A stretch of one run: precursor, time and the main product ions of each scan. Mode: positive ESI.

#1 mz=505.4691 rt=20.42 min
MZ|height
93.0298|7
103.8634|6
122.9042|8
128.9534|19
167.9789|11
172.1711|8
184.0730|100
198.9736|15
264.2299|10
324.3438|7
432.2311|14
436.8240|8
446.2716|17
449.9752|10
462.2600|15
505.4755|19

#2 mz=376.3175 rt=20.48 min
MZ|height
223.0682|1
233.1328|1
291.0175|1
293.1651|8
294.2180|1
302.1944|4
303.2890|1
316.1523|19
317.2415|1
319.7132|1
320.9845|18
334.2346|1
340.3664|1
358.2598|8
359.2486|4
360.1326|1
367.8596|1
376.3227|100

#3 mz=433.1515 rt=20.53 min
MZ|height
154.0483|2
159.0034|4
171.1031|6
215.1141|11
223.0380|9
244.9631|11
271.2034|11
279.0988|34
321.0352|30
335.1992|78
377.1084|100
398.3780|4
415.3890|3
416.4255|13

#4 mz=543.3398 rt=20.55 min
MZ|height
92.8863|5
116.9837|5
123.0405|5
148.9266|6
165.1805|6
177.0970|6
200.8004|5
235.8349|5
238.2539|5
256.9957|6
276.8207|5
283.2635|17
306.8360|5
315.8840|5
471.7194|7
487.1609|100
495.4673|6

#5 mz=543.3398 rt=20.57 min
MZ|height
283.2711|11
284.2057|6
349.2989|13
395.3597|8
441.3716|4
458.2590|10
461.0050|5
481.3631|4
482.3725|5
483.4220|21
485.3698|19
487.1844|100
499.0086|6
507.4709|6
513.3740|5
524.2421|8
525.4338|75
526.4886|8

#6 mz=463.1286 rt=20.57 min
MZ|height
109.1010|36
123.1157|46
128.9533|90
149.0599|56
184.0561|37
210.1863|100
242.0731|34
308.2949|49
405.3330|90

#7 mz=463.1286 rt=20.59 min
MZ|height
193.0013|14
210.1289|9
255.1966|27
297.1982|11
305.1721|14
347.3796|8
387.3731|8
403.4155|32
404.4457|7
405.4605|22
407.3037|9
419.3528|15
420.3262|22
427.3811|13
431.4283|10
444.4655|28
445.4271|100
446.3389|45

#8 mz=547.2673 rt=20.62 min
MZ|height
164.8867|5
220.9191|9
293.1672|9
441.3657|5
449.3524|5
459.3048|8
462.0309|7
471.4470|6
487.3187|16
488.4637|5
489.3588|26
490.3251|38
491.2188|100
503.4598|4
515.4820|4
528.6390|8
529.4036|84
530.3953|34

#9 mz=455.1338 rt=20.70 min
MZ|height
213.0987|13
255.1642|9
313.2130|11
325.1434|7
338.3489|7
343.2858|7
375.1662|19
395.3954|18
396.4135|6
397.3977|13
398.2419|8
399.1729|15
409.3969|9
419.3875|12
436.4212|33
437.3449|100
438.3929|16
446.7041|63

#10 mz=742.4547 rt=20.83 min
MZ|height
339.9789|23
379.4492|22
429.5164|22
470.3659|26
489.3861|46
502.3960|47
544.5011|31
657.1526|58
658.1966|39
682.5989|33
683.5716|80
684.6829|52
685.7618|22
697.9644|27
706.4281|29
707.5462|33
724.5353|100
725.4661|63

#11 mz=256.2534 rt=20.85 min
MZ|height
115.1063|3
124.1288|3
128.0546|3
137.0379|3
138.0768|3
139.1209|2
143.0842|4
150.0743|4
154.1800|3
157.1241|3
164.1959|4
171.2142|3
185.2156|3
219.2032|8
220.1972|37
221.1759|54
238.2081|68
239.2018|100

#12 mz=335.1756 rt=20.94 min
MZ|height
94.9917|7
109.0771|7
123.0560|12
149.0709|7
195.1094|7
205.0852|8
209.2036|7
215.1333|7
223.0256|28
235.2341|7
237.1893|9
243.1412|38
271.1174|21
277.2364|15
279.0700|100
281.1238|9
299.2785|12
317.2680|84

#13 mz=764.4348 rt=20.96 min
MZ|height
276.2202|15
455.2050|37
511.2237|100
579.7242|4
746.5281|3

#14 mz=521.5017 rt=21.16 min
MZ|height
242.2384|17
245.1925|7
263.2298|15
280.2195|100
349.2953|2
461.3751|3
463.3684|4
503.4464|10
504.4551|4

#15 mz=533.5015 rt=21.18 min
MZ|height
219.1128|3
237.1768|4
245.2462|7
254.2025|56
255.1831|2
263.1828|18
280.2126|100
447.5323|2
473.4384|4
474.2617|7
475.3655|3
515.3934|13
516.5182|8
524.8349|5

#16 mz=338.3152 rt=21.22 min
MZ|height
186.0408|14
198.2287|15
200.0693|13
212.1150|37
226.0409|36
240.1539|15
250.2992|17
254.2061|15
268.0831|17
278.2947|10
280.2619|12
282.1591|43
292.2587|10
296.1666|23
302.3403|13
310.2678|22
320.2439|100
321.3467|71

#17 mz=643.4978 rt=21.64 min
MZ|height
377.2528|6
378.2607|3
445.3154|39
475.3134|6
489.3776|10
501.3780|4
531.3755|72
557.4395|16
643.4997|100

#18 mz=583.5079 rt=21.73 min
MZ|height
219.1754|29
304.3268|22
342.2647|10
443.3166|10
445.9396|21
451.4637|12
460.4801|45
482.4768|10
483.3024|13
485.3675|13
498.3309|50
499.3680|15
523.3970|40
524.2826|10
525.3464|27
547.4980|11
565.5524|100
566.5537|27

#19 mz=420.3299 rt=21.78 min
MZ|height
171.0753|66
266.2595|32
401.7170|2
403.2525|100

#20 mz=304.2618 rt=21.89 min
MZ|height
163.0916|3
177.1100|3
189.0878|7
191.1442|2
203.1212|7
245.1745|3
259.2733|4
269.1854|21
286.2583|9
287.1971|100

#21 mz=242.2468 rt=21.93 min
MZ|height
95.0900|11
102.1348|29
128.1489|8
135.1316|7
144.1518|9
161.1986|11
169.1665|7
182.0821|28
184.1692|16
197.1335|7
199.1398|9
200.1599|12
207.2205|13
214.1557|7
223.2748|10
224.1975|100
225.1600|62
242.2430|10

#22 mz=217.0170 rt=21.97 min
MZ|height
85.0317|3
95.0780|3
105.0171|8
115.1279|5
119.0123|39
121.0916|4
133.0225|100
147.0437|76
155.1236|20
157.0481|29
157.9794|7
161.1158|46
173.1049|33
174.1427|4
175.0901|43
175.8699|9
189.2155|12
199.1122|34

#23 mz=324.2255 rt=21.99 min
MZ|height
97.0746|16
170.0828|9
184.1334|21
198.1897|26
212.1413|29
226.2119|30
240.1409|44
254.1964|25
264.1061|13
265.1837|14
266.2921|15
268.2543|27
282.2413|44
288.2894|11
296.2552|20
305.2887|24
306.1955|100
307.3373|24

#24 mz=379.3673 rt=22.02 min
MZ|height
151.0984|4
153.0516|4
189.1697|6
203.1663|6
269.3077|10
281.2972|5
287.2562|53
291.2777|4
305.2813|11
307.3713|4
318.3683|5
319.2471|34
320.3283|5
321.2823|8
323.2535|13
337.3224|5
361.3590|100
362.2710|9

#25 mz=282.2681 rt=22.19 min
MZ|height
149.1346|3
150.1366|2
156.1623|3
157.1348|3
166.1372|3
170.1177|2
171.2124|3
184.2181|3
185.2031|4
199.2493|3
222.1967|7
223.1927|2
245.2811|4
246.2440|46
247.2353|33
263.3295|5
264.2654|100
265.2614|72

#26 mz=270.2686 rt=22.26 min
MZ|height
123.1008|2
124.1056|2
136.0628|3
137.0822|2
143.1262|2
150.0875|3
152.1342|2
157.0746|3
164.1282|3
171.0954|3
185.0946|2
199.2364|3
200.1697|3
233.2154|7
234.2198|25
235.1981|56
252.1868|38
253.2354|100

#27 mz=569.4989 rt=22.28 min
MZ|height
269.0727|16
302.2575|27
379.9536|16
449.4145|14
465.3060|48
469.3155|19
483.3344|45
484.3506|20
485.3408|26
487.4801|14
509.3989|48
510.4558|18
511.3632|39
525.2779|15
533.3727|15
551.3171|100
552.4487|68
553.5110|35

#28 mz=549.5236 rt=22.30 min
MZ|height
245.2708|5
246.2543|4
247.1834|3
263.2824|8
264.2489|18
265.3079|6
268.2491|22
269.2586|31
270.2290|14
280.2505|45
281.2651|100
282.2686|52
461.3990|4
464.1537|4
489.3015|11
491.5326|3
531.3985|19
532.3832|6

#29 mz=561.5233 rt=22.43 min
MZ|height
245.1715|4
246.1541|9
263.2756|8
264.2349|9
265.3046|6
280.2270|46
281.2264|100
282.2386|54
390.3647|3
427.3343|5
428.3875|4
461.3392|6
476.3479|4
501.5397|11
502.9510|5
526.5428|7
543.4795|22
544.5444|22

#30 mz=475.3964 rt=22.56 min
MZ|height
209.0955|6
291.2655|2
321.2609|34
322.2361|3
363.2915|100
364.2703|5
376.3066|3
403.3691|9
419.2690|6
457.3702|5
460.3921|23
461.5147|3

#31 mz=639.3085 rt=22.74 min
MZ|height
337.0234|6
338.0269|6
339.0278|4
393.0861|7
394.0894|13
395.0908|11
470.1205|3
471.1232|4
525.1776|3
526.1828|20
527.1851|39
582.2453|25
583.2476|100
639.3112|10

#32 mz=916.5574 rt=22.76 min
MZ|height
147.1172|3
239.0474|4
304.1848|4
336.2133|3
337.0222|19
392.7773|3
393.0860|33
403.7973|3
469.1140|6
525.1780|57
534.2385|3
539.5364|3
581.2418|100
602.1276|3
614.1718|3
637.2987|7
732.8109|3
907.1625|3

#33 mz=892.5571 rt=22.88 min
MZ|height
256.2631|14
393.0858|7
525.1790|21
581.2419|100
637.3044|34

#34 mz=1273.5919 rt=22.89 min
MZ|height
337.0215|3
393.0849|9
525.1777|26
581.2422|100
637.3042|24

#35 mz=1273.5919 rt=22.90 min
MZ|height
469.1080|3
525.2026|15
581.2626|42
637.3057|100
638.0054|3

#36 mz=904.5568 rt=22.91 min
MZ|height
268.2631|3
393.0862|6
525.1791|22
581.2422|100
637.3047|33

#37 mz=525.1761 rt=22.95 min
MZ|height
239.7589|7
413.6914|7
468.8609|7
469.5600|100

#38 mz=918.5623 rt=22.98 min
MZ|height
280.2309|6
281.2194|5
582.3301|4
583.3156|3
637.4317|31
638.4224|96
639.3578|100

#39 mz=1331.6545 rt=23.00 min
MZ|height
659.4292|18
660.4734|10
708.7124|8
744.3994|19
808.2215|9
992.1097|37
1013.5129|100
1114.0667|17
1170.0552|27
1213.8873|24
1222.7305|8
1241.4725|35
1266.5000|15
1274.7649|18
1278.8541|7
1281.2239|10
1286.2300|16
1295.7229|17

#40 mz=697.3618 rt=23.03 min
MZ|height
125.0807|2
277.2076|2
325.0361|2
340.9132|3
377.4462|2
504.5142|2
516.7134|2
525.1727|15
542.1942|2
550.8565|2
577.5276|2
581.2424|100
637.3044|85
659.2878|18

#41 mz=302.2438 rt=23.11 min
MZ|height
108.0359|2
110.9806|2
134.9840|3
202.0716|2
227.1572|3
232.1667|2
242.2139|6
246.2342|2
248.2818|2
249.2467|4
257.2241|2
260.1869|3
267.1652|8
270.2242|3
275.2529|3
284.3028|92
302.2478|100

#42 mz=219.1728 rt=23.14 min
MZ|height
93.0919|25
95.1004|32
107.1114|52
109.1062|22
120.9904|78
123.1014|21
135.0140|91
137.1336|32
144.0672|8
145.0359|7
149.0592|100
159.0207|11
163.1275|92
175.0931|8
177.1892|43
191.2110|17
201.0646|89
203.1033|26

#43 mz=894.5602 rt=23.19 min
MZ|height
256.2633|14
257.2669|13
394.0963|3
493.1109|11
525.1761|5
526.1829|13
527.1880|8
581.2430|34
582.2453|100
583.2477|87
637.3060|16
638.3084|66
639.3112|83
659.2850|11

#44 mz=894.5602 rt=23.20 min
MZ|height
582.2664|3
583.2656|2
637.3974|24
638.3662|88
639.3198|100
639.9479|3
659.3243|2

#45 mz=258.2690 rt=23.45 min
MZ|height
74.0562|11
88.0454|100
89.0324|32
97.0951|10
102.0291|73
103.0144|42
116.0297|31
117.0294|23
130.1016|17
131.0127|12
145.0798|14
158.1392|13
159.0744|12
173.1143|16
187.2220|13
201.1414|12
215.2334|11
256.2655|12

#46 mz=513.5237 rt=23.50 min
MZ|height
93.9870|4
106.0136|4
147.0952|5
158.9735|4
183.0990|4
191.1871|4
256.2628|67
257.2662|100
258.2701|54
359.0633|4
403.3718|4

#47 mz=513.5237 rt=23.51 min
MZ|height
256.2760|54
257.2632|100
258.2543|51
495.2668|2

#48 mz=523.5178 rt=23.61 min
MZ|height
104.1066|39
184.0730|100
258.1091|2
341.3035|2
506.3595|22

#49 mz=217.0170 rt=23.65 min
MZ|height
95.0611|8
107.1403|8
110.8898|11
119.0913|13
133.1288|29
134.9910|12
147.1142|20
155.0038|82
157.0420|100
157.9573|7
161.0959|27
173.0355|82
175.1013|35
176.0246|18
189.1168|24
198.1725|13
199.1998|88
200.1410|10

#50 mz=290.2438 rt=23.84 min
MZ|height
121.0817|10
135.0215|14
149.0804|19
163.0961|14
173.1663|7
175.0931|8
177.2134|18
178.1455|6
187.0984|8
189.1278|13
191.1580|20
192.1384|10
201.2012|7
205.1464|6
247.2673|7
271.2129|100
272.2353|90
273.1771|22

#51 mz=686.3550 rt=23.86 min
MZ|height
184.0115|6
431.1764|4
459.4068|2
546.5308|4
601.0843|2
625.4178|4
667.8867|3
668.6627|10
669.6473|100

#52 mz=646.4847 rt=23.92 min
MZ|height
429.4257|2
432.4114|3
475.5028|12
487.5008|2
488.4866|2
492.4288|12
517.5022|5
518.5095|16
526.3451|3
534.4358|100
535.4066|3
541.5461|11
560.5717|4
574.5421|5
599.5952|28
600.5825|2
631.5556|26
632.5638|2

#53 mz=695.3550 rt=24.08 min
MZ|height
376.3365|17
538.2390|15
563.5620|30
579.2786|17
595.4372|19
596.4761|75
597.5222|17
600.1519|38
619.3152|34
633.8282|33
635.4130|44
637.5194|43
639.4411|17
653.3525|20
660.2903|34
676.5307|19
677.4907|100
678.4234|25

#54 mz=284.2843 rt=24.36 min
MZ|height
142.1050|2
150.0999|3
164.1468|3
171.1677|2
178.1682|2
185.1655|3
192.1901|2
199.2324|3
213.2311|3
227.2516|3
247.3075|2
248.2862|61
249.2520|6
266.2882|100
267.2793|11

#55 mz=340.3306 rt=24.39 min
MZ|height
186.1191|6
206.2092|6
228.1374|5
242.1699|10
255.9919|5
266.3330|5
270.2516|5
280.3428|17
281.2934|5
284.2159|5
285.3419|6
291.3044|19
298.2586|22
304.3415|6
309.3418|6
312.3852|100
322.3302|94
323.2809|9

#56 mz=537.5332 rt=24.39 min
MZ|height
149.0453|25
181.0824|16
181.1247|11
183.0625|16
186.0381|11
256.2632|100
281.0511|44
282.0527|36
282.2764|21
299.0606|18
300.0632|30
396.3195|39
405.3300|28
416.0363|25
419.8517|32
477.3897|24
478.8671|23
495.4345|12

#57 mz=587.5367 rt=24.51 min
MZ|height
271.2590|14
282.3168|73
289.1820|18
305.2003|19
306.2203|83
446.3102|67
447.1778|34
489.3506|11
499.4286|11
503.1018|12
513.2603|15
527.1878|43
529.4294|35
541.4625|11
544.5322|14
545.5073|13
569.4913|100
570.3080|37

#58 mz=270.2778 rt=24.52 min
MZ|height
110.0339|5
114.1533|6
123.0319|5
124.0417|5
125.1325|5
138.1416|4
139.1003|5
169.1316|5
182.1826|5
210.1370|9
211.2100|9
228.1764|12
233.2667|4
234.2654|15
242.1479|6
249.1573|4
252.1914|77
253.1875|100

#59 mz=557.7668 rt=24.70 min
MZ|height
164.0489|20
283.2293|18
416.6807|22
425.3153|20
469.3935|19
483.2595|44
497.4725|62
498.3331|22
499.4653|21
501.3380|21
515.3124|70
521.5856|27
522.8995|24
523.6256|23
529.6536|24
539.3237|83
540.4647|100
541.4797|33

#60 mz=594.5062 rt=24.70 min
MZ|height
109.1010|3
149.1325|3
234.0829|6
245.2263|9
247.2419|4
248.0988|6
257.1730|6
263.2367|23
264.1809|9
265.2523|6
280.2635|18
282.2791|32
313.2358|100
313.7369|14
344.1925|42
346.2079|94
347.2113|7
362.2028|8

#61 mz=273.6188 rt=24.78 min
MZ|height
133.0704|11
135.0195|12
137.0737|12
175.0449|10
177.1992|23
189.1951|16
196.0871|10
201.0843|26
203.2328|25
214.1176|18
215.0667|20
217.2286|20
229.1826|37
245.2570|12
246.2650|10
255.1544|100
256.1406|16
259.7256|16

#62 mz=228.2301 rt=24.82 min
MZ|height
88.0701|6
95.1030|4
102.1185|4
112.1345|3
116.0272|3
125.1077|3
128.0221|4
129.1229|2
135.0348|2
143.1878|2
144.1904|3
151.0836|3
168.0465|3
171.1055|2
192.1414|39
193.1306|32
210.1442|100
211.1617|64

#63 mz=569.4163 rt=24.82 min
MZ|height
235.8512|38
288.8900|47
294.1361|35
318.9742|37
342.0366|34
430.9193|39
480.5741|36
537.2758|100
549.0198|40

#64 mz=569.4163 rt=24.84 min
MZ|height
282.2793|4
284.3033|6
285.3548|5
286.2571|3
287.2774|4
288.2641|100
428.1101|9
429.1459|16
441.1232|4
481.4889|3
484.8465|4
495.3073|4
509.4295|11
511.4644|4
533.6272|6
537.3145|6
551.3209|27
552.3364|11

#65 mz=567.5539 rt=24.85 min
MZ|height
250.2986|2
266.3284|2
267.2786|2
282.3478|17
283.3118|68
284.2901|100
285.3098|69
286.3358|13
507.5602|3
549.5724|7
567.5571|8

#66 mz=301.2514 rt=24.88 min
MZ|height
161.1182|2
301.2521|100

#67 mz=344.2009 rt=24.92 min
MZ|height
177.1135|4
189.0425|4
217.0902|30
218.1596|19
244.0182|4
245.1964|12
263.2103|15
273.1806|4
280.3078|25
283.2840|14
284.1843|7
286.2045|4
299.1830|4
301.1672|6
315.2510|5
326.1784|36
327.1776|16
344.1968|100

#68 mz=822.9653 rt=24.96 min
MZ|height
541.2655|16
542.2152|27
568.4283|32
637.5773|49
639.5999|32
640.8845|20
681.7938|26
682.7052|24
724.7648|37
725.6578|42
738.3920|22
761.7501|21
762.8248|22
763.6017|51
764.7516|21
779.4837|20
804.6202|100
805.5845|92

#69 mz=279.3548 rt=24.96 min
MZ|height
93.0692|34
95.0852|100
107.0860|32
109.1008|92
121.1011|45
123.0808|30
123.1168|37
125.0680|33
133.1021|36
135.1159|57
149.0236|96
149.1322|48
153.1261|29
173.9024|27
244.2139|52
261.2201|50
262.2236|100
275.9256|25

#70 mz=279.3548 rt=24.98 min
MZ|height
120.9855|6
123.0848|8
135.0892|5
137.1544|12
141.1095|5
148.9605|17
151.1502|5
153.1615|6
165.1380|13
179.1032|5
195.1766|5
205.0024|55
219.2162|10
233.2244|8
243.2453|31
244.2977|13
261.2275|100
262.2996|27

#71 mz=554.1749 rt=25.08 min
MZ|height
270.2390|6
271.2080|9
272.1956|7
282.2626|11
283.2213|21
284.2253|14
285.3141|5
327.3048|2
343.2878|3
369.3835|3
370.9966|2
449.3424|2
493.4229|2
498.3996|4
535.5280|9
536.4395|19
537.4615|100

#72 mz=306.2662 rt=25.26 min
MZ|height
108.9602|5
161.8831|5
168.9879|5
191.8767|5
215.9587|6
245.1762|5
299.3477|6
306.2650|100

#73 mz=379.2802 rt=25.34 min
MZ|height
137.1444|4
229.0699|7
237.2097|5
277.1907|5
294.9770|5
319.2562|9
320.2951|11
321.3740|6
323.2677|21
325.2906|13
333.3902|6
335.4067|5
343.3453|11
344.3660|5
347.4098|5
360.3195|4
361.3363|100
362.3383|7

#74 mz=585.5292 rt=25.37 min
MZ|height
304.2115|100
311.2097|7
443.9825|15
445.1993|53
446.0064|8
450.0449|14
450.7860|11
451.8080|18
459.3089|9
476.8716|7
500.2513|9
503.1444|8
508.0709|7
525.4892|21
543.1750|10
567.5120|26
568.5066|16
585.5362|83

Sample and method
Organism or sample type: Homo sapiens
Acquired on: LTQ Orbitrap Velos
Preparation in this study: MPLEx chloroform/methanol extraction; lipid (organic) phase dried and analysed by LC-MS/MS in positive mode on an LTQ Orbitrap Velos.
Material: Calu-3 2B4 cells
Treatment: MERS-CoV delta16 mutant infection
Time: 18 hours
Method: lipidomics, positive mode
Title: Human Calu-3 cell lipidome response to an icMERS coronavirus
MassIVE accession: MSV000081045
